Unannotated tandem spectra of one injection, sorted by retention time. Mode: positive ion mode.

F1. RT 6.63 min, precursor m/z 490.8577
data = [(465.992, 16), (426.802, 17), (354.839, 16), (288.941, 14), (288.922, 100), (282.910, 12), (265.044, 12), (226.960, 27), (226.947, 24), (225.052, 14), (220.937, 17), (218.919, 16), (216.929, 16), (210.990, 14)]

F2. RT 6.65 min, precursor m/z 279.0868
data = [(260.083, 11), (251.915, 11), (238.063, 12), (238.046, 13), (220.932, 18), (220.052, 17), (219.056, 100), (215.113, 14), (213.927, 11), (213.080, 22), (205.084, 12), (203.027, 12), (203.000, 21), (201.045, 72)]

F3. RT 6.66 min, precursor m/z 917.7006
data = [(878.694, 14), (638.483, 20), (637.475, 18), (601.514, 16), (599.502, 16), (597.485, 12), (430.910, 12), (362.936, 20), (362.929, 24), (242.927, 19), (226.995, 11), (226.951, 100), (216.925, 23), (198.959, 12)]

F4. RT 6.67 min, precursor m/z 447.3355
data = [(417.100, 22), (392.886, 23), (389.988, 22), (345.804, 27), (318.909, 20), (300.870, 22), (293.932, 20), (288.793, 22), (270.188, 23), (242.924, 58), (232.911, 22), (227.950, 21), (226.953, 100), (204.949, 25)]

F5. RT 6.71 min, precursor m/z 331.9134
data = [(288.078, 27), (272.882, 26), (267.272, 27), (251.158, 33), (249.030, 27), (248.007, 27), (247.900, 26), (238.155, 30), (231.952, 26), (208.883, 24), (207.212, 27), (201.096, 30), (196.976, 27), (194.935, 100)]

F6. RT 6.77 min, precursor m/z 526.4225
data = [(526.430, 26), (523.604, 27), (469.318, 19), (465.779, 18), (457.083, 21), (332.829, 22), (327.200, 100), (272.950, 23), (262.875, 18), (252.921, 18), (250.894, 20), (226.951, 57), (210.978, 17), (198.958, 35)]

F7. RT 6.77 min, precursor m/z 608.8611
data = [(533.914, 15), (480.923, 16), (472.911, 16), (407.022, 18), (404.917, 60), (350.924, 17), (336.928, 64), (332.907, 17), (242.922, 38), (226.952, 100), (226.941, 18), (218.917, 15), (200.951, 44), (198.953, 17)]

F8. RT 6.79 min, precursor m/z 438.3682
data = [(391.925, 23), (381.937, 27), (377.918, 16), (370.990, 19), (369.198, 17), (300.899, 42), (285.020, 21), (254.897, 23), (248.985, 28), (239.157, 75), (239.144, 100), (236.976, 21), (232.908, 35), (226.950, 21)]

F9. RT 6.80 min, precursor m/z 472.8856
data = [(413.260, 14), (404.857, 12), (404.842, 15), (388.963, 14), (388.879, 12), (311.036, 19), (294.925, 13), (288.788, 11), (270.966, 11), (226.954, 29), (226.941, 14), (216.919, 11), (200.954, 100), (198.957, 15)]

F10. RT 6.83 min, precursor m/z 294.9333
data = [(288.184, 19), (281.950, 18), (279.122, 19), (274.211, 17), (264.194, 19), (262.908, 18), (248.907, 17), (236.071, 19), (228.959, 18), (226.949, 100), (225.046, 61), (222.965, 20), (206.094, 19), (200.136, 21)]

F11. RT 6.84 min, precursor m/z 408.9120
data = [(402.886, 18), (379.021, 48), (366.873, 20), (364.061, 20), (336.977, 23), (296.974, 20), (279.158, 18), (272.944, 68), (226.950, 34), (216.954, 25), (202.981, 20), (196.130, 33), (195.122, 100), (194.937, 24)]

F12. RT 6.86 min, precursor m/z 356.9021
data = [(338.348, 24), (323.144, 10), (303.302, 10), (298.210, 12), (288.917, 17), (285.281, 11), (250.978, 10), (241.233, 10), (226.068, 10), (220.935, 100), (220.182, 13), (204.970, 18), (203.072, 13), (199.210, 10)]

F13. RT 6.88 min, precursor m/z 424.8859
data = [(358.147, 18), (312.847, 17), (289.922, 36), (288.938, 19), (288.921, 75), (256.153, 14), (247.115, 16), (246.116, 24), (245.118, 33), (240.149, 17), (239.148, 100), (226.955, 20), (220.936, 58), (195.121, 16)]

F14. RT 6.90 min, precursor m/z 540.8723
data = [(485.812, 18), (478.833, 21), (408.917, 24), (404.908, 59), (336.918, 94), (327.203, 18), (312.036, 19), (301.219, 21), (275.903, 22), (268.954, 25), (228.959, 18), (226.953, 78), (225.054, 23), (200.953, 100)]

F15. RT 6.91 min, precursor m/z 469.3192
data = [(454.187, 15), (416.813, 14), (403.344, 15), (398.911, 23), (387.859, 15), (283.198, 15), (283.179, 100), (262.957, 16), (262.910, 25), (236.927, 26), (226.950, 37), (219.207, 14), (218.914, 21), (200.953, 61)]

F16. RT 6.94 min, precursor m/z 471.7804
data = [(469.335, 55), (469.323, 56), (414.272, 29), (381.800, 24), (360.972, 23), (352.945, 25), (306.895, 24), (294.919, 100), (285.182, 27), (284.176, 27), (281.910, 26), (268.906, 35), (226.956, 50), (200.951, 52)]

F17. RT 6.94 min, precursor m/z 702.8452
data = [(642.367, 12), (567.880, 10), (566.806, 12), (513.894, 10), (499.895, 12), (471.858, 9), (430.915, 61), (397.844, 10), (380.828, 10), (362.935, 13), (288.931, 10), (226.967, 17), (226.951, 100), (225.053, 18)]

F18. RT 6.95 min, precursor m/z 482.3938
data = [(482.401, 15), (395.367, 13), (346.883, 22), (345.903, 13), (321.891, 14), (319.821, 12), (310.831, 10), (296.921, 11), (288.925, 13), (284.910, 12), (284.178, 16), (283.175, 100), (239.149, 17), (226.950, 31)]

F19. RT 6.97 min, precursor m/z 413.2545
data = [(413.249, 100), (393.023, 33), (366.990, 33), (366.691, 34), (356.865, 39), (330.912, 37), (327.075, 39), (323.973, 33), (317.942, 33), (301.147, 56), (297.993, 41), (278.901, 43), (250.091, 35), (201.168, 32)]

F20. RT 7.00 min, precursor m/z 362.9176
data = [(303.126, 15), (297.235, 12), (296.257, 11), (294.879, 18), (282.082, 9), (267.084, 9), (264.964, 9), (238.896, 16), (226.976, 10), (226.950, 100), (225.056, 48), (219.019, 10), (203.114, 11), (200.958, 10)]

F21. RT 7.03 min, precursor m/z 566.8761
data = [(565.124, 7), (430.941, 7), (430.916, 16), (382.916, 7), (371.224, 7), (362.932, 30), (362.921, 37), (362.879, 7), (294.938, 20), (294.878, 9), (242.927, 9), (226.953, 100), (225.065, 7), (225.052, 10)]

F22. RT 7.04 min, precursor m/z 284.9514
data = [(268.216, 100), (265.223, 81), (263.973, 72), (250.176, 83), (245.117, 83), (243.084, 78), (242.956, 83), (240.982, 78), (229.084, 89), (223.109, 72), (219.196, 86), (211.923, 75), (199.909, 100), (198.957, 78)]

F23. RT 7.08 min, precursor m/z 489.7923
data = [(461.995, 24), (453.361, 26), (356.908, 32), (288.939, 37), (288.919, 100), (285.001, 35), (284.958, 37), (269.954, 26), (226.948, 53), (225.051, 32), (218.920, 39), (216.926, 49), (205.114, 20), (198.960, 31)]

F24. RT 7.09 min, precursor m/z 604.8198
data = [(537.850, 18), (497.086, 14), (485.858, 17), (412.920, 15), (398.887, 30), (336.926, 19), (288.873, 15), (284.961, 15), (272.946, 23), (226.964, 41), (226.952, 100), (220.933, 21), (198.956, 24), (194.933, 27)]

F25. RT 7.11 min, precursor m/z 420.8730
data = [(351.955, 39), (322.961, 60), (315.094, 32), (305.008, 34), (282.900, 32), (275.937, 31), (267.920, 32), (259.153, 41), (226.955, 100), (216.937, 39), (216.921, 70), (204.958, 45), (199.061, 31), (198.960, 55)]

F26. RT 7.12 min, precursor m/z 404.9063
data = [(371.237, 20), (369.202, 20), (353.665, 22), (336.923, 23), (335.004, 21), (314.890, 20), (309.007, 22), (276.887, 48), (260.925, 35), (226.130, 24), (225.054, 21), (200.953, 100), (199.029, 19), (195.127, 66)]

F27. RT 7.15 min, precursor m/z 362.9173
data = [(334.953, 26), (311.914, 24), (295.949, 26), (282.920, 24), (253.102, 28), (236.881, 25), (227.204, 28), (226.952, 47), (225.050, 100), (224.194, 24), (218.872, 27), (209.003, 24), (206.972, 28), (202.885, 23)]

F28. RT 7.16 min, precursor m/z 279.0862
data = [(262.151, 17), (253.095, 13), (247.106, 16), (233.166, 15), (220.064, 23), (219.056, 100), (216.043, 12), (213.003, 15), (205.017, 21), (203.071, 23), (202.040, 21), (201.049, 99), (198.151, 14), (198.058, 13)]

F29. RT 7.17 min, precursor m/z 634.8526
data = [(516.828, 8), (498.934, 9), (498.899, 8), (498.830, 10), (469.886, 10), (430.911, 34), (378.902, 7), (362.924, 63), (361.026, 11), (294.876, 7), (291.214, 8), (280.941, 6), (226.952, 100), (225.053, 14)]

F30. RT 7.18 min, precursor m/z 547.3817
data = [(324.152, 6), (323.149, 17), (306.139, 16), (305.140, 100), (226.951, 14), (216.929, 4), (211.021, 5)]

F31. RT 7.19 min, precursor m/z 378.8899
data = [(377.204, 37), (347.257, 34), (337.975, 58), (336.938, 41), (335.980, 28), (333.055, 66), (322.945, 49), (320.956, 41), (234.932, 30), (233.094, 29), (232.076, 48), (225.978, 28), (217.115, 44), (195.126, 100)]

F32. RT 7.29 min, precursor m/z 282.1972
data = [(280.098, 100), (253.860, 22), (250.193, 24), (242.963, 30), (233.042, 30), (219.064, 43), (215.879, 23), (214.931, 31), (210.975, 26), (205.016, 41), (203.071, 60), (203.053, 52), (200.997, 28), (195.995, 23)]

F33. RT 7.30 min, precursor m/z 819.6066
data = [(819.600, 45), (817.606, 62), (816.579, 16), (479.218, 15), (465.218, 16), (379.927, 15), (362.930, 22), (362.915, 18), (291.975, 12), (230.965, 12), (226.971, 35), (226.950, 100), (226.933, 18), (216.926, 14)]

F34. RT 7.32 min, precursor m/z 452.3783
data = [(397.389, 19), (317.903, 18), (316.869, 21), (248.902, 17), (247.946, 22), (246.945, 27), (239.178, 23), (239.149, 100), (239.134, 22), (239.115, 18), (226.952, 30), (225.063, 26), (225.053, 22), (198.959, 46)]

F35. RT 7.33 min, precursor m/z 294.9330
data = [(260.177, 14), (251.954, 15), (242.021, 16), (233.924, 18), (232.097, 17), (231.207, 16), (226.955, 100), (226.891, 14), (226.049, 20), (225.057, 45), (224.864, 14), (222.999, 15), (222.857, 16), (217.994, 14)]

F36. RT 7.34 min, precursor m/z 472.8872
data = [(374.015, 12), (357.892, 20), (340.942, 18), (336.931, 25), (324.964, 15), (311.925, 19), (294.920, 52), (288.921, 27), (268.912, 18), (262.942, 11), (226.949, 49), (200.974, 13), (200.950, 100), (198.957, 11)]

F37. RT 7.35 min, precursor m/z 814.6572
data = [(676.845, 10), (430.918, 21), (425.167, 13), (423.891, 9), (398.890, 10), (362.927, 9), (310.920, 10), (294.933, 11), (270.991, 9), (226.952, 79), (204.961, 9), (198.087, 13), (197.096, 19), (197.077, 100)]

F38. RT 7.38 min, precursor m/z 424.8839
data = [(394.988, 11), (331.920, 25), (321.969, 14), (288.921, 100), (248.884, 14), (245.144, 24), (245.116, 78), (240.154, 18), (239.151, 44), (238.948, 15), (226.954, 16), (220.936, 85), (218.922, 16), (198.960, 14)]

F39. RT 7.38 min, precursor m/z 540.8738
data = [(456.875, 17), (445.996, 17), (404.912, 67), (379.019, 22), (376.883, 17), (340.943, 18), (336.931, 100), (336.913, 18), (327.206, 61), (270.983, 33), (226.952, 86), (225.060, 22), (216.922, 19), (200.953, 75)]

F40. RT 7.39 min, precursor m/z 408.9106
data = [(392.228, 18), (342.116, 19), (340.967, 27), (339.036, 23), (306.201, 20), (279.923, 18), (272.944, 62), (267.184, 17), (255.194, 17), (225.047, 23), (197.125, 24), (196.130, 17), (195.123, 100), (194.934, 16)]

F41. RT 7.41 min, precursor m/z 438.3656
data = [(392.935, 8), (381.936, 11), (371.171, 11), (333.129, 7), (324.152, 14), (306.137, 12), (304.958, 9), (303.030, 11), (301.212, 16), (300.899, 10), (240.158, 11), (239.150, 100), (232.910, 30), (195.130, 10)]

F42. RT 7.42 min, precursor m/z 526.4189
data = [(489.811, 14), (467.831, 16), (433.898, 15), (362.922, 14), (350.982, 16), (334.929, 18), (327.201, 100), (317.936, 15), (275.890, 28), (262.925, 17), (256.965, 15), (236.965, 16), (226.953, 48), (198.957, 15)]

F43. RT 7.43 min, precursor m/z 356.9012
data = [(354.267, 8), (339.355, 8), (322.319, 8), (305.915, 10), (296.036, 8), (288.925, 18), (287.029, 8), (279.911, 9), (260.026, 8), (256.222, 12), (220.956, 18), (220.934, 100), (215.852, 9), (194.972, 8)]

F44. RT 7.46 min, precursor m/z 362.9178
data = [(361.277, 9), (336.923, 10), (296.879, 10), (295.946, 9), (291.962, 9), (275.889, 10), (269.878, 10), (230.988, 9), (226.950, 100), (226.890, 10), (225.053, 11), (206.862, 11), (198.910, 9), (197.144, 9)]

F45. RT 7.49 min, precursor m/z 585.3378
data = [(585.334, 56), (472.968, 33), (450.855, 31), (438.919, 32), (405.949, 33), (405.873, 33), (392.930, 45), (382.913, 42), (310.923, 41), (286.925, 36), (242.922, 100), (232.905, 34), (226.952, 81), (218.915, 34)]

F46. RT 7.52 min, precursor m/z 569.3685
data = [(469.799, 12), (430.916, 21), (371.230, 27), (363.923, 17), (362.954, 10), (362.923, 15), (308.931, 19), (304.895, 14), (300.901, 19), (294.930, 12), (254.978, 11), (232.910, 13), (226.951, 100), (198.959, 19)]

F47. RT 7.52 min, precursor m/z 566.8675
data = [(445.868, 7), (430.914, 41), (430.830, 9), (362.969, 8), (362.921, 41), (361.031, 14), (330.867, 7), (323.911, 8), (294.937, 21), (267.914, 8), (254.973, 7), (226.951, 100), (225.044, 16), (194.935, 7)]

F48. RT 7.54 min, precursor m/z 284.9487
data = [(274.873, 60), (270.278, 67), (269.280, 69), (249.148, 83), (240.234, 74), (226.220, 60), (223.216, 60), (223.107, 69), (219.139, 76), (216.933, 100), (215.057, 62), (202.059, 67), (199.995, 71), (198.934, 60)]

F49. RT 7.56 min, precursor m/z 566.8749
data = [(430.938, 12), (430.909, 31), (371.238, 12), (363.938, 8), (362.949, 9), (362.926, 74), (361.030, 20), (294.964, 8), (294.934, 23), (278.893, 9), (242.922, 11), (227.046, 9), (226.951, 100), (225.054, 18)]

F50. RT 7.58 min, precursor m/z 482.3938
data = [(464.876, 11), (346.891, 9), (318.939, 8), (298.186, 8), (288.912, 10), (284.173, 14), (283.219, 8), (283.173, 100), (282.886, 8), (278.964, 10), (274.906, 8), (270.960, 10), (265.041, 9), (226.955, 35)]

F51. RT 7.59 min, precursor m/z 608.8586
data = [(497.009, 14), (472.908, 16), (456.910, 16), (437.182, 14), (404.911, 35), (336.927, 72), (301.213, 13), (288.925, 21), (284.986, 18), (242.927, 16), (232.899, 15), (226.951, 100), (200.952, 34), (198.958, 25)]

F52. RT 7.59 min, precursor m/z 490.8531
data = [(489.343, 24), (466.001, 50), (422.876, 34), (384.923, 25), (353.905, 24), (289.920, 24), (288.951, 28), (288.918, 88), (242.944, 18), (240.910, 18), (226.952, 100), (218.929, 37), (216.925, 27), (200.942, 30)]

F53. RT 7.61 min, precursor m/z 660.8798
data = [(517.983, 14), (514.837, 16), (483.356, 13), (430.918, 23), (429.900, 18), (411.228, 12), (355.940, 12), (340.924, 13), (296.936, 13), (294.937, 21), (290.896, 13), (275.891, 12), (226.952, 100), (198.956, 18)]

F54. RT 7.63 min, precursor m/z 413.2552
data = [(411.355, 58), (387.982, 71), (366.984, 62), (353.059, 53), (346.879, 86), (327.060, 100), (318.933, 71), (278.906, 57), (271.157, 75), (231.040, 72), (226.987, 48), (219.989, 52), (200.969, 57), (195.130, 47)]

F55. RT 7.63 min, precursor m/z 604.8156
data = [(536.860, 19), (472.899, 14), (470.975, 11), (459.899, 11), (423.957, 13), (423.901, 13), (398.889, 20), (305.931, 11), (289.922, 18), (288.912, 12), (242.924, 16), (226.951, 100), (204.911, 12), (198.954, 11)]

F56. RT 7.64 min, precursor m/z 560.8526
data = [(492.132, 17), (430.938, 19), (374.862, 15), (362.920, 18), (361.033, 14), (356.904, 25), (294.938, 17), (288.924, 78), (226.970, 16), (226.947, 100), (225.050, 15), (220.941, 20), (216.920, 16), (198.956, 15)]

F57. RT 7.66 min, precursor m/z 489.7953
data = [(444.983, 22), (432.795, 19), (420.829, 26), (418.889, 24), (330.941, 18), (303.924, 36), (288.922, 57), (284.953, 22), (226.950, 100), (225.057, 21), (224.965, 19), (218.923, 31), (216.926, 30), (198.954, 23)]

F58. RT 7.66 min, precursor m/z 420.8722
data = [(419.268, 36), (419.122, 25), (336.255, 27), (322.958, 57), (294.886, 38), (289.879, 23), (288.915, 29), (283.925, 25), (282.962, 48), (271.200, 23), (260.918, 24), (226.950, 100), (218.921, 23), (216.922, 38)]

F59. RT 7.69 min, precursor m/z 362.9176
data = [(334.007, 11), (333.032, 11), (324.202, 15), (313.070, 12), (300.119, 12), (297.019, 14), (294.876, 23), (266.929, 12), (251.170, 11), (230.865, 11), (226.950, 100), (225.937, 12), (225.052, 10), (195.113, 13)]

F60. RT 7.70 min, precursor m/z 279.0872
data = [(279.091, 100), (250.188, 2), (236.031, 4), (232.902, 2), (220.062, 3), (219.901, 2), (219.056, 13), (218.129, 2), (205.036, 2), (203.069, 3), (202.997, 3), (201.047, 13), (200.002, 2), (197.062, 2)]

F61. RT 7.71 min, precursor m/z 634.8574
data = [(531.980, 10), (457.874, 17), (430.917, 32), (362.926, 58), (356.985, 10), (294.941, 22), (260.931, 18), (247.031, 9), (243.956, 13), (242.915, 11), (226.973, 19), (226.952, 100), (225.050, 15), (205.040, 11)]

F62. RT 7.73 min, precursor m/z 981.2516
data = [(503.113, 30), (430.095, 30), (429.086, 39), (361.022, 32), (359.032, 69), (356.069, 38), (355.072, 82), (301.057, 29), (300.064, 38), (299.083, 52), (299.063, 58), (295.103, 34), (239.094, 75), (226.950, 100)]

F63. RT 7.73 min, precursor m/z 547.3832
data = [(489.810, 9), (489.340, 8), (471.803, 8), (467.832, 9), (410.871, 8), (409.899, 7), (336.801, 7), (328.930, 7), (323.149, 53), (306.141, 13), (305.161, 17), (305.137, 100), (226.952, 13), (225.057, 9)]

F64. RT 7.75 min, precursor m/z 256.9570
data = [(240.096, 63), (238.214, 66), (225.047, 84), (219.182, 76), (218.919, 66), (213.121, 61), (213.079, 66), (210.091, 74), (204.926, 66), (201.162, 84), (201.070, 74), (198.185, 63), (197.094, 58), (195.090, 100)]

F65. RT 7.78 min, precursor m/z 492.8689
data = [(447.993, 7), (430.897, 10), (424.985, 7), (384.980, 7), (379.940, 10), (364.951, 7), (356.924, 9), (355.837, 9), (302.912, 8), (288.948, 8), (288.922, 100), (226.948, 14), (225.045, 7), (198.958, 14)]

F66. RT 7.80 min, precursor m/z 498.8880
data = [(467.799, 5), (430.844, 16), (416.822, 6), (362.947, 7), (361.024, 8), (356.911, 9), (294.938, 13), (292.915, 6), (284.171, 8), (283.172, 23), (280.913, 7), (227.952, 10), (226.952, 100), (225.056, 16)]

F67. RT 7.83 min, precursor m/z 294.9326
data = [(264.270, 20), (264.031, 23), (234.932, 17), (234.883, 19), (233.073, 17), (227.047, 20), (226.954, 100), (226.755, 18), (225.057, 72), (225.041, 19), (213.924, 19), (206.956, 20), (200.958, 18), (199.987, 18)]

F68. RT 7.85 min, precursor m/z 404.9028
data = [(403.252, 16), (365.002, 14), (362.013, 16), (356.946, 16), (344.905, 15), (321.888, 14), (309.952, 14), (305.872, 17), (298.221, 14), (298.168, 14), (284.989, 15), (278.877, 14), (200.951, 100), (195.124, 40)]

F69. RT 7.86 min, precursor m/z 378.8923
data = [(338.015, 20), (337.974, 100), (335.976, 15), (331.922, 19), (319.990, 15), (319.967, 15), (296.937, 30), (295.939, 25), (295.934, 33), (250.089, 22), (226.896, 26), (208.888, 24), (195.125, 25), (195.096, 16)]

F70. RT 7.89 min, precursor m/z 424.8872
data = [(397.902, 19), (396.905, 18), (378.892, 16), (301.218, 16), (288.946, 16), (288.919, 74), (246.120, 24), (245.117, 95), (239.146, 90), (232.907, 27), (226.948, 30), (221.145, 24), (220.932, 100), (204.075, 15)]

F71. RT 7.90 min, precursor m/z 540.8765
data = [(473.895, 21), (451.993, 25), (404.921, 23), (402.898, 26), (336.934, 25), (335.033, 20), (327.202, 100), (311.042, 20), (294.939, 20), (288.917, 38), (275.889, 21), (241.215, 19), (226.949, 65), (200.953, 93)]

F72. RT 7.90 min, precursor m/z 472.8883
data = [(413.268, 14), (379.026, 13), (311.035, 13), (294.945, 15), (294.914, 15), (291.275, 12), (270.981, 16), (267.985, 12), (226.952, 32), (226.891, 21), (203.860, 12), (201.871, 12), (200.968, 26), (200.952, 100)]

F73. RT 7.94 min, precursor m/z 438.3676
data = [(409.947, 11), (381.949, 12), (377.913, 10), (350.950, 14), (301.210, 15), (300.899, 17), (294.255, 9), (288.919, 8), (240.150, 10), (239.149, 100), (232.905, 45), (228.973, 9), (226.947, 21), (226.943, 15)]

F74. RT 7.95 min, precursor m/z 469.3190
data = [(453.343, 47), (452.370, 45), (449.845, 30), (368.138, 33), (356.960, 34), (332.990, 30), (318.300, 29), (284.180, 100), (283.177, 65), (258.242, 29), (245.115, 41), (226.946, 92), (220.942, 50), (208.882, 37)]

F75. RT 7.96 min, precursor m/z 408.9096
data = [(339.037, 21), (275.188, 13), (274.968, 17), (272.947, 29), (246.958, 19), (227.024, 16), (226.949, 30), (216.926, 15), (209.056, 13), (208.068, 14), (204.960, 25), (202.098, 23), (195.123, 100), (194.925, 13)]

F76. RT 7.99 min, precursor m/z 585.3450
data = [(514.948, 14), (482.952, 14), (392.889, 17), (378.890, 14), (371.226, 17), (362.928, 16), (353.019, 14), (270.930, 14), (256.972, 13), (242.936, 13), (242.923, 19), (226.952, 100), (216.919, 17), (200.953, 46)]

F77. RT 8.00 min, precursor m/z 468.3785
data = [(443.688, 14), (409.302, 16), (393.905, 13), (370.904, 14), (355.926, 18), (332.973, 13), (305.947, 14), (305.922, 17), (288.924, 29), (283.175, 100), (262.918, 15), (250.893, 13), (245.116, 15), (226.953, 29)]

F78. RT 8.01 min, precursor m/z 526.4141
data = [(523.595, 15), (505.792, 15), (416.904, 14), (411.876, 14), (390.870, 15), (327.202, 100), (320.889, 16), (274.941, 14), (255.985, 20), (255.120, 14), (226.953, 48), (225.054, 17), (200.952, 15), (198.957, 46)]

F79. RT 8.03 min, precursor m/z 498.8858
data = [(441.302, 4), (430.844, 11), (405.838, 4), (296.866, 4), (283.166, 6), (226.984, 4), (226.952, 100), (225.050, 14)]

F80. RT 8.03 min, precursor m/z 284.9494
data = [(283.251, 100), (266.282, 41), (249.170, 55), (248.156, 60), (244.976, 41), (244.964, 38), (243.006, 43), (242.980, 53), (239.072, 40), (216.971, 52), (216.928, 48), (202.168, 48), (197.030, 43), (196.954, 59)]

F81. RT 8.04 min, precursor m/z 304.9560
data = [(303.227, 18), (302.178, 18), (287.193, 28), (277.016, 19), (268.183, 23), (255.066, 18), (252.978, 18), (246.115, 37), (245.118, 100), (236.909, 21), (216.964, 18), (207.038, 23), (195.101, 20), (194.953, 25)]

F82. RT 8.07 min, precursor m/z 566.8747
data = [(440.935, 10), (430.912, 28), (430.848, 13), (371.247, 10), (371.224, 19), (362.940, 15), (362.923, 42), (361.034, 13), (311.312, 10), (294.936, 14), (227.052, 11), (226.972, 20), (226.951, 100), (225.051, 17)]

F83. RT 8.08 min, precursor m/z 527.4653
data = [(499.934, 15), (465.851, 12), (396.060, 12), (328.200, 16), (327.202, 100), (294.940, 17), (288.929, 17), (275.889, 13), (256.963, 14), (255.235, 19), (247.039, 16), (238.888, 12), (226.951, 80), (198.958, 42)]

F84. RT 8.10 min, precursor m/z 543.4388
data = [(478.910, 12), (465.961, 11), (340.926, 12), (314.832, 11), (311.041, 24), (305.137, 15), (300.890, 13), (288.918, 12), (285.816, 14), (284.955, 18), (272.946, 20), (226.950, 100), (216.942, 10), (198.956, 12)]

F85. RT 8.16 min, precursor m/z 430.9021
data = [(319.908, 4), (293.043, 7), (226.972, 15), (226.951, 100), (226.888, 5), (225.055, 20)]

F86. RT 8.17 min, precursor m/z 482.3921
data = [(479.423, 8), (441.845, 8), (425.824, 7), (379.920, 11), (373.921, 9), (343.885, 8), (308.802, 9), (286.044, 7), (285.020, 7), (283.174, 100), (278.974, 7), (226.951, 19), (220.948, 8), (197.144, 7)]

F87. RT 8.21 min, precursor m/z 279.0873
data = [(261.265, 11), (249.189, 11), (243.092, 12), (238.072, 11), (219.070, 18), (219.057, 59), (203.075, 11), (202.044, 10), (201.046, 100), (199.100, 13), (199.029, 11), (196.053, 11), (196.006, 22), (195.997, 21)]

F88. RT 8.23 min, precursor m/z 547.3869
data = [(489.805, 9), (471.794, 4), (384.951, 4), (347.164, 4), (336.800, 7), (324.155, 5), (323.163, 6), (323.147, 14), (306.139, 17), (305.168, 7), (305.140, 100), (226.952, 26), (216.922, 4), (206.911, 5)]

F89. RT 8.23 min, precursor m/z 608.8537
data = [(482.992, 15), (472.896, 18), (407.018, 26), (404.920, 34), (404.906, 35), (362.925, 22), (336.934, 52), (262.920, 19), (253.935, 20), (242.922, 28), (236.972, 18), (226.951, 100), (216.921, 25), (200.951, 41)]

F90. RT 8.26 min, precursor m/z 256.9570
data = [(255.174, 97), (244.126, 85), (241.954, 74), (241.091, 74), (236.954, 71), (228.147, 79), (221.204, 82), (217.088, 82), (213.052, 65), (210.113, 68), (209.040, 100), (205.126, 88), (204.957, 79), (198.957, 76)]

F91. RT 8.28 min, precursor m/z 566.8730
data = [(430.913, 24), (430.908, 25), (379.914, 7), (371.231, 9), (362.927, 65), (361.025, 30), (339.129, 7), (309.285, 8), (304.965, 9), (294.938, 25), (254.978, 10), (226.952, 100), (226.049, 13), (225.054, 22)]
